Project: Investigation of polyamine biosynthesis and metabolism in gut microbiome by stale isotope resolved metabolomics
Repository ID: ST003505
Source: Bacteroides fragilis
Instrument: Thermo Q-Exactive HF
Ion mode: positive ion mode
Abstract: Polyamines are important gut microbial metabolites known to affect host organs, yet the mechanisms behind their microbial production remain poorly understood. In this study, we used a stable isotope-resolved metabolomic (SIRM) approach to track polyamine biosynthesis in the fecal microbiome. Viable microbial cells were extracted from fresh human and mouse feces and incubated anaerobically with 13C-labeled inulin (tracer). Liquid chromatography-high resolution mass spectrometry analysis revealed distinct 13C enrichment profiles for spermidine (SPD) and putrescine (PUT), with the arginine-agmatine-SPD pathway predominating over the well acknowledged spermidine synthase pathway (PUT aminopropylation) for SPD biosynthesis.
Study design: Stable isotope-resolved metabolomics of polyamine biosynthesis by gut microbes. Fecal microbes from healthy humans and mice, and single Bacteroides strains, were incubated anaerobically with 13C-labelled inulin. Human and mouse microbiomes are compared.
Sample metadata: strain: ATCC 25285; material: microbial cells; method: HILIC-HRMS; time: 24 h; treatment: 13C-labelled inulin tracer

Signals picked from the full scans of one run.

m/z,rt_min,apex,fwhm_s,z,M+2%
301.3211,1.91,2.3e5,12,-,-
239.1387,1.92,5.1e5,62,-,-
412.1454,1.92,4.4e5,11,1,-
473.2633,1.92,3.8e5,11,-,-
153.0909,1.92,3.2e5,12,-,-
330.2635,1.92,3.0e5,13,-,-
394.2893,1.92,2.7e5,11,-,-
460.2532,1.93,1.2e6,15,1,-
389.1114,1.93,6.8e5,19,-,-
434.3471,1.93,5.7e5,19,-,-
358.3676,1.93,4.5e5,14,1,-
316.2843,1.93,4.3e5,12,-,-
281.2666,1.93,4.2e5,12,-,-
417.3202,1.93,3.7e5,17,-,-
429.1721,1.93,2.9e5,10,-,-
421.3170,1.94,3.2e5,12,-,-
295.1539,1.94,2.9e5,13,-,-
448.7650,1.95,3.4e5,12,2,-
344.2537,1.96,4.9e5,9,-,-
278.1855,1.96,4.5e5,12,-,-
558.3283,1.97,9.3e5,9,1,-
330.3364,1.97,5.9e5,11,1,-
429.3074,1.97,3.2e5,8,-,-
272.2218,1.97,2.8e5,10,-,-
374.3626,1.98,4.1e5,14,-,-
287.1963,1.98,2.7e5,8,-,-
243.1828,1.99,2.8e6,13,2,-
427.2906,1.99,6.9e5,9,1,-
336.1649,1.99,4.1e5,8,-,-
318.2177,1.99,3.5e5,10,-,-
277.1433,1.99,2.6e5,13,-,-
318.1546,1.99,2.5e5,9,-,-
308.1337,2.00,1.7e6,9,1,-
376.2228,2.00,1.5e6,7,1,-
360.2377,2.00,1.1e6,10,1,-
228.1957,2.00,1.1e6,22,-,-
393.2856,2.00,1.1e6,15,-,-
562.8207,2.00,8.6e5,10,2,-
550.7920,2.00,7.7e5,11,2,-
663.3495,2.00,5.0e5,10,1,-
332.1192,2.00,4.3e5,14,-,-
159.0651,2.00,3.8e5,9,-,-
358.2584,2.00,3.2e5,14,-,-
674.3840,2.00,3.1e5,7,-,-
627.3494,2.00,2.8e5,6,1,-
241.1544,2.00,2.8e5,11,-,-
291.1073,2.00,2.6e5,8,-,-
223.0635,2.01,8.5e5,13,-,-
330.2384,2.01,6.3e5,7,1,-
265.1959,2.01,4.8e5,13,-,-
541.3107,2.01,2.8e5,5,-,-
289.2484,2.03,5.0e5,4,-,-
294.6787,2.03,4.2e5,7,-,-
273.1806,2.03,3.4e5,5,-,-
652.4022,2.04,1.8e6,7,1,7
226.1800,2.04,1.4e6,5,1,-
540.3079,2.04,1.2e6,7,2,-
346.2224,2.04,9.4e5,7,-,-
463.2548,2.04,7.8e5,5,1,-
342.2383,2.04,7.5e5,5,-,-
439.2911,2.04,6.2e5,5,1,-
419.7262,2.04,6.0e5,4,2,-
279.1698,2.04,5.8e5,5,-,-
574.2863,2.04,5.4e5,11,-,-
588.3498,2.04,4.9e5,8,-,-
250.1284,2.04,4.9e5,4,-,-
491.2858,2.04,4.7e5,5,-,-
310.1490,2.04,4.5e5,5,-,-
154.0862,2.04,3.2e5,18,-,-
602.2635,2.04,2.9e5,7,-,-
155.0702,2.04,2.7e5,4,-,-
223.0963,2.04,2.5e5,15,-,-
187.0964,2.04,2.4e5,4,-,-
477.2705,2.05,1.2e6,8,1,-
288.6787,2.05,2.9e5,4,-,-
619.2898,2.05,2.9e5,5,-,-
534.2919,2.05,2.5e5,10,-,-
496.2766,2.06,3.1e5,9,-,-
485.3582,2.06,2.8e5,28,-,-
553.3340,2.07,5.8e5,7,1,-
576.3502,2.07,5.5e5,7,1,-
635.3397,2.07,5.0e5,11,1,-
399.2598,2.07,3.5e5,7,-,-
476.3063,2.07,3.3e5,9,-,-
562.2899,2.07,2.9e5,7,-,-
706.3222,2.07,2.3e5,7,-,-
530.2975,2.08,9.8e5,9,1,-
328.2227,2.08,7.4e5,10,-,-
432.2796,2.08,4.5e5,7,-,-
360.1946,2.08,4.2e5,11,-,-
385.2442,2.09,1.1e6,10,1,-
388.2538,2.09,5.5e5,7,-,-
411.2600,2.09,3.7e5,11,-,-
446.2252,2.09,3.4e5,9,-,-
455.2270,2.09,3.2e5,9,-,-
470.2609,2.09,2.4e5,6,-,-
469.2404,2.10,5.8e5,11,-,-
570.2895,2.10,2.9e5,12,-,-
426.2009,2.10,2.9e5,12,-,-
403.2547,2.10,2.5e5,6,-,-
